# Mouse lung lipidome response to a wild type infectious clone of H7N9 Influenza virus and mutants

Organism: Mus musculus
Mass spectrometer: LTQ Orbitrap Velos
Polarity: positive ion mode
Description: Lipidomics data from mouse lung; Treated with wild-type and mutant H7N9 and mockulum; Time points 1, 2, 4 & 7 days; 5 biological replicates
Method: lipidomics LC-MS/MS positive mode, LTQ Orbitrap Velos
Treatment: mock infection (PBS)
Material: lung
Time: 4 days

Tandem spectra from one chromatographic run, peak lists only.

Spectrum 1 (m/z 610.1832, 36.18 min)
149.0448 18
167.0554 3
221.0842 29
225.0431 3
239.0950 11
266.9987 5
281.0511 14
285.0097 31
299.0618 19
344.9760 4
355.0699 100
400.9842 12
415.0366 9
418.9950 7

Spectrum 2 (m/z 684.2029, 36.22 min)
149.0449 28
167.0553 6
221.0844 37
225.0428 30
239.0946 18
281.0514 15
285.0098 22
299.0618 17
341.0178 64
355.0699 59
359.0286 100
400.9854 13
418.9954 6
429.0887 38

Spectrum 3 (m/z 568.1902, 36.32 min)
402.0511 12
445.2595 22
459.5496 12
481.2679 24
487.5115 11
505.3739 66
508.3137 14
519.2596 27
521.0002 14
523.3801 100
526.4642 10
533.4879 14
550.2513 70
551.4041 26

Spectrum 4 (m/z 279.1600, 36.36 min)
149.0051 27
163.1122 2
167.0686 10
181.1188 2
191.1205 2
205.0448 100
219.1447 4
221.1243 5
223.1391 4
233.2404 4
237.1432 3
243.2169 5
261.1599 37
262.1187 3

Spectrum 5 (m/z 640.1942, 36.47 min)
281.0084 91
297.0718 90
298.9717 38
355.0555 61
371.1129 70
445.1648 21
455.3828 24
503.1619 26
535.0854 74
577.5469 26
583.3584 58
584.3204 21
595.1282 100
622.3486 35

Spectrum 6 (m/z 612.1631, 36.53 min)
149.0449 22
221.0834 27
223.0771 14
239.0953 13
281.0514 26
283.0477 14
285.0095 33
287.0073 19
299.0609 29
301.0608 13
355.0702 73
356.0701 33
357.0673 100
417.0357 13

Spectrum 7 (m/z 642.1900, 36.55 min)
280.9412 56
281.9479 38
282.9731 52
296.9873 45
298.0646 25
299.0768 68
355.0907 33
357.0702 43
373.1115 63
375.1119 22
537.1218 28
597.0261 100
623.2887 25
624.1682 40

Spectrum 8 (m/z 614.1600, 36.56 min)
281.0627 19
282.0755 10
283.0526 16
297.1363 17
298.1448 9
299.0514 21
301.0951 9
355.0982 13
357.1006 30
371.0806 9
372.0909 8
373.0764 22
596.5381 31
597.2198 100

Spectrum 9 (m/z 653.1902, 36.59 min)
341.3299 20
369.2419 19
391.1710 40
414.9536 36
447.1819 82
468.3433 21
523.3663 21
590.5646 20
595.5524 28
597.2726 21
608.5939 32
635.2586 87
636.5596 37
637.1797 100

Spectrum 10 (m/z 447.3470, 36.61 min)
85.1222 17
99.0746 18
141.0885 64
149.0517 5
289.1023 100
307.1515 33
343.0620 12
359.1588 4
384.3398 5
402.3579 4
411.4305 5
429.3492 24
430.2029 6
431.1368 71

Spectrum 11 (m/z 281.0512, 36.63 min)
105.0459 5
123.1598 5
193.2236 5
197.0617 6
205.1093 6
209.2407 5
221.1273 79
235.2322 13
239.1931 6
245.2332 19
253.2069 5
262.2411 8
263.1552 100
264.3243 7

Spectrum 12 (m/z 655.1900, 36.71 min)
341.2976 29
371.3195 24
470.4010 19
531.9598 17
574.4852 30
592.5011 32
595.4689 47
597.4343 19
599.4114 51
610.5920 30
636.8148 29
637.6217 47
638.2714 100
639.2116 32

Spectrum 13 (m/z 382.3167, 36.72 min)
93.9407 3
96.8706 3
103.0754 100
119.0707 4
134.8935 3
227.9284 4
229.0087 3
294.2678 3
329.1988 3
350.1816 3
382.3199 16

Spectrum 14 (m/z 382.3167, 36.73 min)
103.0087 100
175.0134 59
215.0568 2
265.2841 2
279.0596 2
309.1833 2
319.2055 4
322.1577 11
324.1920 2
337.2324 21
346.3541 3
347.2872 2
364.3258 26
365.1967 5

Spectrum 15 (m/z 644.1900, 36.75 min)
281.1176 17
283.1141 15
285.1590 18
299.1328 13
301.0412 20
359.1161 13
373.1833 19
375.2952 24
539.3406 13
580.8235 14
599.0363 37
625.7510 33
626.6412 100
627.4957 36

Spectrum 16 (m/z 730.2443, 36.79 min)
147.8568 3
184.0733 100
277.2167 10
341.0168 4
351.2450 4
353.8366 4
355.0695 8
359.0253 4
362.4005 4
365.7558 4
386.7583 3
436.9229 4
498.4966 3
589.4800 11

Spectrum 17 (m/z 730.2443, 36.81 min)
183.9935 10
206.9755 6
222.9856 14
281.0494 19
297.0599 19
355.0714 43
371.1537 53
429.0885 89
445.0917 100
519.1321 17
589.5518 29
667.0865 42
670.4916 7
712.6881 8

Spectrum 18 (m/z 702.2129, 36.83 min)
281.1472 23
355.1488 31
364.3621 26
371.1141 41
429.1353 94
445.1838 93
507.2277 29
517.4603 55
626.5066 38
644.4343 100
666.7017 63
667.3138 39
684.5235 74
685.6028 37

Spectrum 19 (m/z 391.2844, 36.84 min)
113.0507 37
148.9102 100
166.9414 18
233.1199 1
260.9123 20
279.0674 90
331.2846 2
333.3103 1
345.2991 2
373.2810 5
374.3298 2

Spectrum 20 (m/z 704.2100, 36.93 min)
184.1015 100
185.0587 8
431.2369 12
445.1501 17
447.3492 9
563.4456 17
610.5000 12
641.3620 15
644.4696 15
646.5818 13
660.7684 9
669.3423 12
685.9193 20
686.6918 24

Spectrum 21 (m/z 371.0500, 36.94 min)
116.9681 15
118.9837 2
159.0150 3
192.8975 2
195.0360 100
252.9552 2
268.9499 8
285.0099 2
295.0019 2
310.9971 10
329.0076 11
353.0438 4
355.0698 3
371.0546 6

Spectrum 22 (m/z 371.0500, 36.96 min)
128.9747 9
147.0825 8
194.9953 19
241.1121 13
259.1195 36
268.9274 4
294.9901 9
310.9594 11
325.3773 4
326.2913 3
328.9669 94
353.0817 21
354.2332 3
355.0315 100

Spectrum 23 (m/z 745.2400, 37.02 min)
184.0993 41
433.3000 30
434.3212 41
550.1836 16
580.1948 35
604.6198 32
646.4344 17
647.6492 31
657.7561 21
685.4451 36
687.7693 18
701.6533 29
726.7833 38
727.5956 100

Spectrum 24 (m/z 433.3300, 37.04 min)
99.0854 16
127.0776 60
141.0991 76
149.0467 14
275.1084 71
289.1949 68
293.1848 100
307.1852 74
318.9443 11
320.9427 91
322.9404 80
345.0179 16
377.1211 18
415.3286 30

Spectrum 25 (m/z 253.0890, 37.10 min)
137.0529 6
151.1302 4
169.1493 5
171.1167 6
175.0588 5
179.1838 5
193.1208 14
195.0717 67
197.1077 8
207.1437 12
211.0590 100
217.2174 14
225.1866 7
235.1520 91

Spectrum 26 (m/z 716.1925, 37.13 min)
355.0639 2
357.0592 2
371.1643 7
415.0941 2
431.0963 2
489.1303 4
505.0884 14
579.0986 2
637.1477 14
653.1190 100
653.9041 3
671.1964 3
698.3638 2
699.5398 2

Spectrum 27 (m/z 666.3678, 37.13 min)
184.0731 1
215.1433 2
223.0514 5
241.1985 1
271.2055 7
279.1142 9
335.1773 10
377.0963 1
433.1541 6
453.1230 9
509.1846 41
565.2474 12
621.3099 100

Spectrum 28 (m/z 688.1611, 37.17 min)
355.0737 2
357.0790 2
371.0304 5
431.0515 5
432.1561 2
433.1494 3
489.0532 1
505.0362 11
578.9751 2
637.0853 8
653.1013 100
653.7172 4
669.7746 2
671.0615 11

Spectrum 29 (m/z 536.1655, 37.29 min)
147.0654 5
149.0449 72
167.0554 15
221.0840 12
223.0634 10
225.0428 9
239.0948 5
281.0513 81
299.0620 100
326.9661 10
341.0182 10
344.9764 37
359.0291 14
415.0369 17

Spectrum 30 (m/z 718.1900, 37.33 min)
184.0857 6
373.1577 3
433.2173 3
491.1115 4
506.4244 4
507.1968 12
575.6112 4
577.6433 4
581.2374 3
639.1820 13
654.5021 8
655.1692 100
699.6426 4
700.6653 6

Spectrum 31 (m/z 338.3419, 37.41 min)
97.1064 7
149.1288 6
195.0626 4
226.2292 7
240.2545 7
254.2914 5
268.2807 14
278.1842 10
279.0812 6
282.2926 6
293.1413 31
303.2950 53
320.2424 34
321.3203 100

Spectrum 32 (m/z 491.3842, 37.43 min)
386.9164 10
401.1440 9
403.0371 72
404.0041 25
415.9669 9
417.0794 15
431.4187 18
433.0866 9
445.6512 15
446.4685 9
455.0971 9
473.3541 100
474.3593 23
482.7953 11

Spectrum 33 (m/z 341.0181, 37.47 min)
97.1288 19
109.1313 20
209.1076 25
267.3115 47
281.2180 76
284.3493 26
285.3002 29
296.3037 25
299.2452 43
305.3471 24
322.3364 44
323.2433 100
324.9607 29
326.0324 45

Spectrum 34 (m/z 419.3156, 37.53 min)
85.0888 12
113.1221 5
127.1006 44
141.1593 8
148.9784 20
261.1594 15
265.2898 2
275.0843 100
275.9963 2
289.1118 13
293.1622 20
307.2193 2
359.1100 2
401.2682 10

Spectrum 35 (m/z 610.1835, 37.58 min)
149.0448 51
167.0555 10
221.0843 57
225.0428 8
239.0948 27
266.9987 18
281.0513 39
285.0097 100
299.0620 45
344.9764 15
355.0697 76
400.9848 31
415.0367 6
418.9958 14

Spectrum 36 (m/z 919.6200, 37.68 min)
573.9913 30
635.3320 49
659.5647 37
671.7536 31
734.7009 50
757.7058 36
775.5344 31
787.5323 28
832.6503 100
833.5844 40
845.6406 46
859.4937 75
861.5480 56
901.4178 57

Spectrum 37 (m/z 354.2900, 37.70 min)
103.0489 100
119.1033 1
175.0528 71
222.2028 1
266.9754 27
269.0202 1
285.0584 1
296.2919 1
309.2082 4
335.6600 2
336.3973 9
337.2237 33
337.8375 1
339.1358 2

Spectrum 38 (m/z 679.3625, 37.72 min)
184.0644 17
299.1629 12
341.2463 14
377.2716 14
601.6700 15
602.3833 20
605.3233 13
616.4752 13
619.5856 24
621.4509 16
634.5670 23
660.6237 28
661.5422 100
662.5121 37

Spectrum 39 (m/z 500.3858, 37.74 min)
163.0831 2
199.0585 11
395.3797 1
419.4019 4
426.3150 1
437.3689 10
440.1643 2
442.1899 3
455.2313 100
456.0904 2
465.3630 2
482.3718 8
483.3303 10
500.3844 4

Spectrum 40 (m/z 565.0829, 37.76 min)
335.2935 4
343.0764 4
371.0345 100
453.1074 5
460.3032 4
477.0630 6
505.1787 7
507.3976 4
509.2755 17
520.4261 7
546.5567 13
547.4373 14
548.4995 6
549.1310 4

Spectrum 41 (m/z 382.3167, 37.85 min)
103.0547 100
119.0130 2
152.0056 2
174.9925 61
249.2151 2
305.3254 3
308.0313 2
322.2361 5
336.2534 5
337.2769 25
346.3345 5
347.3738 3
364.3147 35
365.1978 9

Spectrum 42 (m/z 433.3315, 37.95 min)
83.0968 3
85.0916 52
99.0668 22
127.0599 94
141.0714 97
148.9443 11
167.0387 5
275.1445 100
289.0959 90
293.1681 69
307.1594 48
320.9030 16
322.8705 8
415.4228 4

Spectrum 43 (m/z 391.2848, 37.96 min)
71.0819 13
113.0598 31
141.0303 1
148.9240 93
166.9722 20
233.1729 1
260.1165 4
261.0594 20
279.0724 100
289.0483 2
349.2323 1
373.2381 9
374.2339 1

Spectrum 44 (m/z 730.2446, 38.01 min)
184.0437 28
222.9919 20
281.0536 15
297.2556 14
355.1359 33
371.0802 66
429.0691 85
445.1171 100
519.1141 10
589.5380 10
653.1760 23
667.2107 77
670.4625 9
712.5010 23

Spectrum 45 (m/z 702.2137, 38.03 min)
183.9954 28
339.3272 22
364.2884 29
429.1697 41
445.0969 33
507.1370 42
561.4100 37
604.4225 30
628.7204 28
666.7263 33
667.3712 30
683.7699 43
684.5620 100
685.5473 67

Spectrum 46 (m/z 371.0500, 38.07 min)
116.9681 15
118.9837 2
159.0148 3
161.0305 2
192.8976 2
195.0359 100
252.9552 2
268.9498 8
285.0098 2
310.9971 10
329.0076 11
353.0438 5
355.0694 2
371.0548 6

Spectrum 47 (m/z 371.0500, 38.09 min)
128.9907 13
147.0029 13
160.9929 3
194.9719 28
241.0971 13
259.1609 42
295.0023 12
310.9980 13
313.0766 4
325.2100 4
326.2363 3
329.0212 100
353.1307 24
355.0748 79

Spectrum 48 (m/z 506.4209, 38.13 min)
122.9943 5
155.1510 10
282.1454 8
283.0575 7
284.2136 5
376.3200 5
418.1802 5
419.2502 7
443.2111 13
446.2303 6
461.3134 100
488.3677 34
489.3804 17
490.1885 9

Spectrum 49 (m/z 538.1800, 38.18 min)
281.1328 7
282.0474 3
282.9776 8
355.0796 8
357.0396 3
371.1193 3
429.0906 12
431.1453 2
475.4516 3
493.4814 7
505.1057 30
519.4962 4
521.0638 100
521.7044 4

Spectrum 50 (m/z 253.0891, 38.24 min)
111.1234 13
169.0048 9
175.0893 6
177.1254 6
193.1275 14
195.0422 76
197.1279 6
207.2496 14
210.1606 5
211.0202 84
217.1667 23
225.0979 5
235.1630 100
236.1256 4

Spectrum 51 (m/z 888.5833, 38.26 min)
455.4892 14
456.3923 29
685.6196 7
703.6019 100
716.6311 6
800.5916 33
801.6088 49
802.4481 9
814.5106 9
828.6923 12
857.0314 6
857.6378 10
870.6270 30
871.6426 6

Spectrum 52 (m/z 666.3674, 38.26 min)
100.1118 2
184.0718 1
215.1423 3
223.0518 6
243.1732 1
271.2057 8
279.1141 13
311.2941 2
335.1771 9
433.1536 8
453.1235 10
509.1845 42
565.2469 11
621.3095 100

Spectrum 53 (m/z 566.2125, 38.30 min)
379.3084 25
430.1676 24
437.3877 27
462.1704 26
479.2238 28
504.5202 34
507.2807 68
509.0865 62
511.3965 26
521.5892 49
522.4569 69
548.5743 41
549.3524 100
550.3929 42

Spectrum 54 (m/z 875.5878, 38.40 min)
524.3647 8
552.4568 7
575.5647 6
690.6544 100
770.6199 12
787.7542 9
788.6104 17
789.4911 16
790.6625 10
815.5634 10
817.6610 7
830.4875 13
843.6547 7
857.6343 26

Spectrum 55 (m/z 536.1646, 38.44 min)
147.0654 4
149.0448 58
167.0553 11
221.0841 14
223.0634 10
225.0428 4
239.0943 6
281.0511 83
299.0617 100
326.9654 7
341.0177 12
344.9761 22
359.0281 17
415.0365 48

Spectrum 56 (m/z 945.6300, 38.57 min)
219.1802 61
552.3799 66
592.3322 100
647.6426 40
714.6700 40
770.6414 81
825.8555 57
855.1852 33
858.9199 33
892.6554 37
900.6062 83
909.6464 70
927.6965 63
929.1538 42

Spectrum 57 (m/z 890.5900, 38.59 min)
509.1813 6
606.1827 21
651.5781 26
683.6672 8
705.6198 100
802.5850 9
803.5929 25
830.3143 8
832.4722 12
845.5597 6
858.6519 8
872.6650 20
873.6754 5
890.5992 24

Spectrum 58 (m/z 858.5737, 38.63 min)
92.9051 2
95.0851 2
110.0206 4
120.9663 16
184.0732 15
207.9978 100
341.3003 3
465.2306 3
487.2205 9
651.5325 17
673.5157 41
770.4833 3
771.4881 57
834.1117 2

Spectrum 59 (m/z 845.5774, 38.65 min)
163.1120 4
179.1068 6
184.0731 52
185.0772 6
217.1579 21
219.1739 100
260.1660 9
319.2180 4
337.2735 4
346.1771 13
505.2339 6
506.2366 12
507.2322 11
662.4811 5

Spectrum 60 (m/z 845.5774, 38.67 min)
217.1066 12
219.1149 36
346.2018 17
506.2382 4
508.3192 3
564.3447 100
564.9474 4
576.3799 10
632.3191 78
660.7595 26
688.4788 9
782.5295 7
786.5940 7
827.7040 9

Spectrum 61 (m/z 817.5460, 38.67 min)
109.1018 5
184.0732 100
185.0768 5
195.0034 9
222.0136 8
337.2730 26
339.2890 36
433.2317 6
434.2299 8
481.2328 4
488.2292 4
505.2330 6
506.2289 8
633.5782 19

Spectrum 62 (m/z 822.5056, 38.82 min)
164.0067 9
184.0732 16
219.1742 18
241.1562 4
282.1460 4
325.1523 10
368.1581 33
382.1744 6
386.1689 19
586.3246 40
601.3481 7
604.3353 15
766.4401 7
822.5030 100

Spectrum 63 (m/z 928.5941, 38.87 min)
182.1074 1
268.9794 2
286.9905 100
287.9939 17
305.0010 4
374.2136 2
438.2068 1
509.2007 2
510.2076 2
621.3679 1
672.2595 2
690.1410 1
766.4430 1
790.4037 1

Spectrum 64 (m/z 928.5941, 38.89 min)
286.9020 27
287.8857 6
367.3293 1
623.4991 100
624.1940 4
664.5847 4
672.3499 2
841.6932 1
883.5667 5
910.7661 2

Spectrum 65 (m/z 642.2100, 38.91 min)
149.0449 7
221.0843 3
223.0638 15
225.0436 6
237.0791 44
266.9988 5
281.0514 16
285.0098 25
299.0616 19
341.0172 11
355.0697 100
359.0285 18
371.1023 4
429.0908 6

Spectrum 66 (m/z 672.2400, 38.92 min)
223.0364 9
355.1359 31
356.0581 22
357.0466 53
371.0656 32
372.0754 21
373.0710 47
445.1210 9
446.0859 10
447.1415 32
579.1008 9
594.2520 16
595.1163 100
609.2822 24

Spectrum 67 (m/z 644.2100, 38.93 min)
223.0635 21
237.0793 53
238.0797 16
239.0764 14
281.0501 20
285.0093 25
287.0057 23
299.0617 22
301.0596 14
343.0150 14
355.0697 74
356.0699 42
357.0681 100
361.0263 21

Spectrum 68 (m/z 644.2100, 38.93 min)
223.0387 7
355.0845 14
356.0925 7
357.0932 19
371.0904 17
372.1235 11
373.0840 30
445.0976 7
446.1213 5
447.1215 20
579.1916 6
594.2629 11
595.1544 100
609.1971 16

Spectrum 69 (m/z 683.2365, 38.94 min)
395.4846 15
397.3772 19
498.4245 46
585.5896 27
601.5410 12
619.6638 22
620.5934 20
624.5521 30
625.5054 17
637.5296 29
638.4401 100
647.4478 15
648.3415 13
665.5593 43

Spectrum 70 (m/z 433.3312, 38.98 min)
85.1023 30
99.0964 14
127.0603 58
141.0564 68
148.9312 6
167.0791 2
275.0622 84
287.1537 1
289.0643 100
289.9863 2
293.1188 17
307.1422 20
320.9555 3
322.9705 2

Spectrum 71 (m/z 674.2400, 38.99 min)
355.0709 8
356.0434 11
357.0394 36
358.0156 23
359.0355 27
372.0809 9
373.0948 29
374.0639 18
375.1025 18
447.1161 15
448.1951 8
449.1301 18
597.0170 100
611.2942 18

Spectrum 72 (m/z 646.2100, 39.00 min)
225.0757 6
357.0677 16
358.0843 7
359.0594 10
371.0793 6
373.1034 24
374.1894 12
375.1115 14
447.1453 9
448.1673 6
449.1430 15
596.3561 15
597.1727 100
611.2077 16

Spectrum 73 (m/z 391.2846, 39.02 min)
113.0544 39
148.9397 100
166.9658 22
233.1363 2
237.1128 1
247.1827 1
261.0235 21
279.1287 99
279.9420 3
289.2256 1
328.2961 1
345.3455 1
346.1620 1
373.3730 10

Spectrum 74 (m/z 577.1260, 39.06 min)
221.0853 100
265.2826 14
281.0560 47
295.2001 11
355.0808 78
415.0999 60
445.1137 13
489.1135 35
503.4071 10
517.4015 19
558.7195 16
559.5114 80
560.4846 17
561.6376 9

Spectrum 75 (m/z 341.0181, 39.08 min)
97.1279 11
111.1413 10
122.9723 12
137.0516 10
239.2839 13
267.0688 30
281.1361 35
285.2457 16
295.2635 13
299.2852 21
322.2716 33
323.3342 76
324.9655 100
326.0111 58

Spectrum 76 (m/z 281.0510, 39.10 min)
104.9926 1
179.0928 1
221.1400 1
265.0200 13
266.9990 3
281.0515 100

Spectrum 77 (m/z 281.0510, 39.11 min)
105.0785 10
165.1084 4
207.0836 7
217.2729 4
219.8381 6
221.1299 10
223.1220 13
235.2253 12
239.2515 5
245.2644 23
262.3046 6
263.2747 100
264.2232 11
265.0723 5

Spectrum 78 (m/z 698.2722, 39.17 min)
221.0586 16
335.2708 47
347.1923 31
364.2639 100
369.2086 26
480.3230 61
513.4297 15
574.5066 18
600.6505 33
635.4056 28
638.7678 25
639.4980 20
653.4623 29
680.5469 81

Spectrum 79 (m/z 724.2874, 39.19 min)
184.0029 18
361.2892 29
364.2545 100
365.2183 28
366.2775 16
539.4328 28
593.0858 25
626.6509 22
643.6091 17
648.4607 14
664.5710 23
665.4333 28
680.4546 14
706.6173 36

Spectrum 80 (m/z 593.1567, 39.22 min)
195.0486 8
355.0356 100
371.0834 16
446.2757 10
461.1959 5
489.0548 6
533.5426 6
535.3925 7
547.5011 6
548.3257 9
574.5122 8
575.3851 23
576.2980 7
577.1589 8

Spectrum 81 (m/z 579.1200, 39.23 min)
221.0877 28
223.0594 14
269.1934 8
281.1087 11
282.9843 8
355.1243 22
356.1565 7
357.0819 30
417.1586 23
475.1062 30
491.1666 19
560.5501 14
561.5665 36
563.1237 100

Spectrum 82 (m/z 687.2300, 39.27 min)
341.1436 15
342.0469 21
343.0595 18
356.1276 23
357.1870 24
372.2367 15
429.2904 25
430.2219 70
431.1080 92
432.0675 100
589.6234 15
651.4679 24
669.6035 42
670.7387 27

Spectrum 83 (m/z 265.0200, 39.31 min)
123.1247 7
137.0869 7
149.1412 9
189.0674 7
191.1326 4
195.2003 5
205.1797 8
207.2306 8
209.2569 4
219.2769 4
223.0889 12
237.1851 5
247.1872 100
248.1224 5

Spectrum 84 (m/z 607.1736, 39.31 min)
95.0856 6
149.0448 33
163.0604 100
167.0554 7
181.0710 27
221.0841 9
225.0429 29
237.0791 61
241.0378 7
281.0511 26
297.0464 5
299.0618 29
311.0982 11
359.0285 6

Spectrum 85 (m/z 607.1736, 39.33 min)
132.9713 9
163.0166 83
207.0999 5
237.0560 100
267.2410 2
281.0186 6
295.0929 2
311.0969 84
355.0398 4
385.0907 88
429.1496 3
503.1418 3
588.4990 3
589.5645 3

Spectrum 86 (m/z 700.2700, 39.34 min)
184.0125 99
237.1382 28
491.1346 24
505.0482 18
515.4665 26
559.6974 27
577.2779 22
595.2062 24
602.5128 25
637.4291 32
640.2974 15
655.5670 17
682.6208 100
683.5168 37

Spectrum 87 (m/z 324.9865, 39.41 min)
209.1629 8
253.2036 10
265.2495 14
267.2223 17
269.0895 7
279.2115 8
280.1586 12
283.0939 15
289.2730 38
293.2649 8
297.2917 9
306.3055 15
307.2764 100
308.2747 6

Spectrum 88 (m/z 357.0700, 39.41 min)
91.0574 1
266.9991 2
267.9981 1
268.9962 7
270.9747 2
285.0099 10
286.0101 7
287.0069 38
341.0371 2
357.0681 100

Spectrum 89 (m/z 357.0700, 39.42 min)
115.0244 5
133.0453 4
227.2119 3
245.1347 9
267.0615 20
268.0182 14
268.9851 100
269.9482 3
271.0879 2
287.0606 5
298.9946 2
339.2376 5
340.3825 2
341.1102 7

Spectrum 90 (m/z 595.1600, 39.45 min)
183.9482 9
355.1158 46
356.1631 17
357.0975 56
373.2359 21
535.3762 19
537.4457 12
548.8803 10
550.2689 26
559.7142 11
576.5746 100
577.5219 98
578.4415 11
579.1970 17

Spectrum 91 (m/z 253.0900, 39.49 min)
123.1185 8
147.1412 3
151.0039 4
169.0877 10
175.0313 4
179.1140 7
181.2303 4
193.0924 17
195.0651 73
197.2218 15
211.0386 96
217.1289 17
225.1960 6
235.1357 100
